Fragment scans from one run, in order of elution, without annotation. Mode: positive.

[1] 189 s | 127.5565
127.062 46
127.042 100

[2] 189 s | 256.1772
256.180 69
239.169 91
239.150 69
225.117 90
224.976 52
213.012 62
211.083 77
197.040 91
195.096 100
121.098 55

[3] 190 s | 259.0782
225.147 23
219.024 45
218.035 47
194.991 91
179.023 23
176.979 89
174.984 100
161.011 22
156.971 32
122.111 25

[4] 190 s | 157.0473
157.048 100
116.050 6
87.031 6

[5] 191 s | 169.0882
152.986 34
152.103 33
151.027 100
150.020 35
145.009 34
117.057 87
116.036 50
115.010 32
96.032 41
87.027 37

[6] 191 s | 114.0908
114.091 100
97.070 6

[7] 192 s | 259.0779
239.158 26
219.028 62
217.035 39
217.004 26
194.991 37
179.025 31
176.980 75
175.032 21
174.986 100
161.012 26

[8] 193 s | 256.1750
239.150 100
237.183 33
231.020 28
197.151 40
197.011 28
189.054 23
174.982 29
171.003 22
133.083 29

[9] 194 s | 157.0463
157.047 100
154.045 4
125.054 45
116.050 6
105.039 17
85.108 25
78.021 43

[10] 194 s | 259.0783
259.081 35
242.043 31
237.038 52
219.034 32
218.101 31
207.096 27
194.988 64
176.978 60
174.982 100
156.978 70

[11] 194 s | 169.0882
151.096 29
147.062 35
133.016 100
127.067 35
118.060 37
118.046 64
116.043 30
115.049 29
115.004 53
96.032 32

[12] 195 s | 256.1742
240.150 44
239.151 100
231.078 24
219.212 32
216.052 26
196.132 26
185.033 28
153.047 34
121.098 38
74.931 38

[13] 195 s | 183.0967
179.118 15
166.083 19
141.052 56
139.030 18
122.123 22
117.015 21
107.950 16
99.003 100
88.956 16
83.073 27

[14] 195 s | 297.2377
297.236 100
255.079 19
243.140 16
221.190 17
218.877 18
196.097 23
188.980 21
183.062 14
126.135 17
121.101 15

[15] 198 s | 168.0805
153.045 25
151.028 26
136.038 22
133.018 69
126.062 34
125.052 37
118.060 23
115.008 100
105.039 48
99.005 32

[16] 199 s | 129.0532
129.052 100
112.085 6
111.043 3
110.033 5

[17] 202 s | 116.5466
98.069 100

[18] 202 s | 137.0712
137.072 19
125.908 10
116.054 46
105.037 100
96.032 33

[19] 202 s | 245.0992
245.102 100
210.061 17
203.029 24
181.039 30
180.021 19
162.005 26
161.009 27
145.061 25
141.050 18
101.001 17

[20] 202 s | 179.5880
163.026 69
156.031 18
139.053 100
136.954 14
135.038 19
121.065 17
118.945 21
97.007 64
84.975 16
78.999 22

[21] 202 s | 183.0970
141.050 34
139.029 9
123.045 12
121.069 8
101.029 10
99.004 100
97.005 13

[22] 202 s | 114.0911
114.130 10
114.091 100
114.065 12
113.073 10
113.058 7

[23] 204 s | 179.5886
163.033 100
161.031 55
161.010 73
143.004 46
139.055 61
137.038 57
133.015 60
102.968 76
97.007 95
84.956 69

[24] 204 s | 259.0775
259.079 46
257.135 18
219.025 30
217.033 100
194.991 39
176.979 87
174.982 43
158.974 24
156.971 47
138.963 22

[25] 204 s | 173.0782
173.079 100
151.025 13
135.040 7
133.017 6
127.015 9
113.059 11

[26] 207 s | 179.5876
163.027 37
161.013 15
153.123 14
139.059 78
138.049 18
136.050 18
120.986 16
108.036 17
97.007 100
84.959 35

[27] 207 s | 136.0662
115.524 90
81.072 100

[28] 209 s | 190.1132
168.052 27
161.061 28
157.068 35
156.031 24
151.031 39
149.060 26
148.093 29
133.018 100
105.038 34
100.041 25

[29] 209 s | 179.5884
177.103 23
171.013 18
163.029 29
151.092 16
139.052 81
136.979 16
105.042 16
97.008 100
84.961 23
78.024 22

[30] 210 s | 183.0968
143.108 9
141.050 36
123.042 17
117.016 21
107.067 8
99.005 100
97.007 28

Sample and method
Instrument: maXis
Method: C18 reverse phase, ESI positive, maXis
Run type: blank
Title: Shiseido skin samples
Accession: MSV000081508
